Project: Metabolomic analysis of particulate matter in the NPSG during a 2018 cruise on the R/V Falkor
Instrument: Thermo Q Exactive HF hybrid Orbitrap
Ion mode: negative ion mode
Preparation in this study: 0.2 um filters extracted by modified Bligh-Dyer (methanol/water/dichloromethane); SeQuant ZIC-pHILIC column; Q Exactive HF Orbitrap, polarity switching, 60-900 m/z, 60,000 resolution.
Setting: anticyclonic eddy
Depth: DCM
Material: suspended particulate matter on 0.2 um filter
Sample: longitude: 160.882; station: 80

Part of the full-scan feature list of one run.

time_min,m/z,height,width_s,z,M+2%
20.87,833.740,3.6e5,13,-,-
20.87,576.801,3.1e5,28,-,-
20.87,61.036,2.2e5,15,-,-
20.87,694.769,2.2e5,11,-,-
20.87,757.747,2.1e5,4,-,-
20.87,688.764,2.0e5,6,-,-
20.89,503.825,6.5e5,36,-,-
20.89,138.941,4.8e5,28,-,-
20.89,203.986,4.1e5,31,-,-
20.89,356.873,4.0e5,17,-,-
20.89,727.757,3.8e5,10,-,-
20.89,273.925,2.9e5,66,-,-
20.89,246.904,2.6e5,20,-,-
20.89,622.295,2.4e5,7,-,-
20.89,110.043,2.4e5,11,-,-
20.89,323.899,1.9e5,7,-,-
20.89,186.972,1.9e5,9,-,-
20.89,127.039,1.7e5,7,-,-
20.90,486.855,3.1e5,67,-,-
20.90,651.783,2.5e5,12,-,-
20.90,185.975,1.8e5,13,-,-
20.90,72.008,1.5e5,5,-,-
20.92,622.318,3.3e5,10,-,-
20.92,325.904,2.6e5,25,-,-
20.93,139.975,2.4e5,18,-,-
20.95,288.896,3.6e5,55,-,-
20.95,504.860,3.2e5,32,-,-
20.95,124.971,2.9e5,43,-,-
20.95,328.898,2.3e5,6,-,-
20.95,208.953,2.1e5,8,-,-
20.96,93.008,4.7e5,17,-,-
20.96,342.883,2.0e5,9,-,-
20.96,284.408,1.8e5,6,-,-
20.98,629.779,3.0e5,19,-,-
20.98,60.957,3.0e5,63,-,-
20.98,886.724,2.3e5,14,-,-
20.99,409.357,6.9e5,7,-,-
20.99,60.869,5.6e5,12,-,-
20.99,274.926,1.9e5,20,-,-
21.01,671.795,2.3e5,5,-,-
21.01,121.028,2.2e5,20,-,-
21.02,674.773,4.6e5,30,-,-
21.02,302.891,4.1e5,35,-,-
21.02,760.086,3.2e5,15,-,-
21.02,492.835,3.0e5,15,-,-
21.02,60.947,2.9e5,8,-,-
21.02,182.988,2.5e5,64,-,-
21.02,568.303,2.4e5,16,-,-
21.02,432.370,2.0e5,6,-,-
21.02,611.324,2.0e5,7,-,-
21.04,715.755,5.8e5,11,-,-
21.04,171.960,4.1e5,34,-,-
21.04,246.942,4.0e5,16,-,-
21.04,82.974,2.2e5,61,-,-
21.04,152.046,1.9e5,9,-,-
21.04,140.933,1.7e5,6,-,-
21.05,689.446,3.4e5,5,-,-
21.05,489.854,1.7e5,12,-,-
21.06,516.333,3.5e5,17,-,-
21.06,227.324,3.4e5,19,-,-
21.06,443.853,3.2e5,19,-,-
21.06,598.800,2.9e5,6,-,-
21.06,418.841,2.7e5,40,-,-
21.06,606.787,2.2e5,9,-,-
21.06,144.056,2.0e5,4,-,-
21.06,143.070,2.0e5,7,-,-
21.08,175.062,6.2e5,14,-,-
21.08,60.869,6.1e5,7,-,-
21.08,119.024,4.6e5,7,-,-
21.08,668.763,3.8e5,41,-,-
21.08,227.327,3.6e5,19,-,-
21.08,133.040,3.3e5,8,-,-
21.08,782.074,3.2e5,8,-,-
21.08,692.783,3.2e5,28,-,-
21.08,202.073,2.9e5,31,-,-
21.08,173.046,2.7e5,8,-,-
21.08,757.747,2.7e5,8,-,-
21.08,817.397,2.7e5,6,-,-
21.08,399.884,2.5e5,5,-,-
21.08,349.884,2.3e5,24,-,-
21.08,123.018,2.0e5,13,-,-
21.08,237.932,1.9e5,11,-,-
21.08,258.943,1.7e5,15,-,-
21.08,164.046,1.6e5,5,-,-
21.09,799.728,5.9e5,32,-,-
21.09,588.838,3.4e5,42,-,-
21.09,138.066,3.3e5,12,-,-
21.11,133.051,6.7e5,9,-,-
21.11,90.009,6.1e5,10,-,-
21.11,121.040,5.4e5,7,-,-
21.11,171.067,4.7e5,23,-,-
21.11,376.869,3.8e5,32,-,-
21.11,161.046,3.6e5,10,-,-
21.11,160.051,3.4e5,8,-,-
21.11,629.778,2.1e5,6,-,-
21.11,89.013,2.0e5,6,-,-
21.11,218.950,2.0e5,10,-,-
21.12,420.878,6.6e5,11,-,-
21.12,602.804,4.1e5,25,-,-
21.12,481.847,2.8e5,11,-,-
21.12,591.316,2.8e5,18,-,-
21.12,111.019,2.5e5,11,-,-
21.12,439.856,2.0e5,9,-,-
21.14,124.001,6.8e5,78,-,-
21.14,688.766,4.9e5,11,-,-
21.14,711.432,4.3e5,20,-,-
21.14,759.408,3.8e5,19,-,-
21.14,363.895,2.7e5,12,-,-
21.14,737.418,2.6e5,6,-,-
21.14,108.006,2.3e5,7,-,-
21.14,569.814,2.2e5,16,-,-
21.14,101.060,2.0e5,9,-,-
21.15,309.951,7.1e5,64,-,-
21.15,747.789,6.4e5,11,-,-
21.15,593.809,5.3e5,25,-,-
21.15,811.762,4.0e5,24,-,-
21.15,335.398,3.6e5,12,-,-
21.15,814.233,3.4e5,13,-,-
21.15,688.136,3.3e5,15,-,-
21.15,878.710,3.3e5,28,-,-
21.15,745.434,2.5e5,5,-,-
21.15,73.028,2.3e5,30,-,-
21.17,789.781,5.4e5,12,-,-
21.17,768.738,4.3e5,7,-,-
21.17,794.731,3.9e5,30,-,-
21.17,651.783,3.6e5,32,-,-
21.17,886.725,3.4e5,24,-,-
21.17,257.930,2.8e5,46,-,-
21.17,340.909,2.4e5,19,-,-
21.17,675.300,1.8e5,8,-,-
21.17,69.008,1.7e5,9,-,-
21.18,676.111,4.2e5,18,-,-
21.18,689.450,3.5e5,7,-,-
21.18,576.800,3.0e5,5,-,-
21.18,81.014,2.1e5,4,-,-
21.18,641.283,2.0e5,11,-,-
21.20,270.942,6.8e5,48,-,-
21.20,61.115,6.4e5,23,-,-
21.20,60.870,6.2e5,25,-,-
21.20,315.402,5.3e5,13,-,-
21.20,527.330,3.8e5,35,-,-
21.20,408.883,3.7e5,37,-,-
21.20,315.902,3.6e5,25,-,-
21.20,549.819,3.1e5,31,-,-
21.20,337.888,3.1e5,21,-,-
21.20,516.353,1.9e5,5,-,-
21.21,164.977,3.1e5,59,-,-
21.21,754.753,2.5e5,12,-,-
21.21,297.923,2.2e5,24,-,-
21.23,409.855,4.4e5,28,-,-
21.23,644.298,3.9e5,28,2,-
21.23,845.724,3.2e5,14,-,-
21.23,621.286,3.1e5,21,-,-
21.23,219.175,2.4e5,9,-,-
21.23,715.758,2.2e5,4,-,-
21.23,694.266,2.1e5,22,-,-
21.23,61.036,1.9e5,5,-,-
21.24,866.716,6.4e5,19,-,-
21.24,699.773,6.0e5,14,-,-
21.24,661.452,5.6e5,31,-,-
21.24,313.918,3.2e5,4,-,-
21.24,172.062,2.3e5,11,-,-
21.24,449.861,2.1e5,4,-,-
21.26,622.818,3.4e5,11,-,-
21.26,185.971,3.0e5,73,-,-
21.26,706.298,2.1e5,4,-,-
21.27,580.813,7.0e5,12,-,-
21.27,557.842,6.8e5,19,-,-
21.27,833.745,6.3e5,11,-,-
21.27,482.872,4.9e5,23,-,-
21.27,852.712,4.9e5,12,-,-
21.27,873.378,4.3e5,15,-,-
21.27,527.830,3.8e5,11,-,-
21.27,782.076,3.5e5,4,-,-
21.27,750.264,3.3e5,11,-,-
21.27,671.794,2.9e5,19,-,-
21.27,359.892,1.7e5,7,-,-
21.29,719.097,5.9e5,19,-,-
21.29,855.726,5.4e5,22,-,-
21.29,704.107,4.0e5,20,-,-
21.29,376.371,3.6e5,18,-,-
21.29,430.879,2.2e5,17,-,-
21.29,741.764,2.1e5,13,-,-
21.30,124.982,6.8e5,17,-,-
21.30,817.397,5.2e5,11,-,-
21.30,454.853,5.2e5,12,-,-
21.30,805.738,3.6e5,25,-,-
21.30,432.370,3.3e5,16,-,-
21.30,81.990,2.5e5,34,-,-
21.30,469.859,2.4e5,15,-,-
21.30,661.783,2.3e5,6,-,-
21.30,803.404,2.2e5,7,-,-
21.31,328.898,2.9e5,14,-,-
21.31,788.088,2.7e5,14,-,-
21.31,101.034,1.7e5,10,-,-
21.33,145.978,6.8e5,39,-,-
21.33,602.305,6.3e5,30,-,-
21.33,752.759,5.6e5,19,-,-
21.33,682.125,5.3e5,7,-,-
21.33,146.979,4.1e5,30,-,-
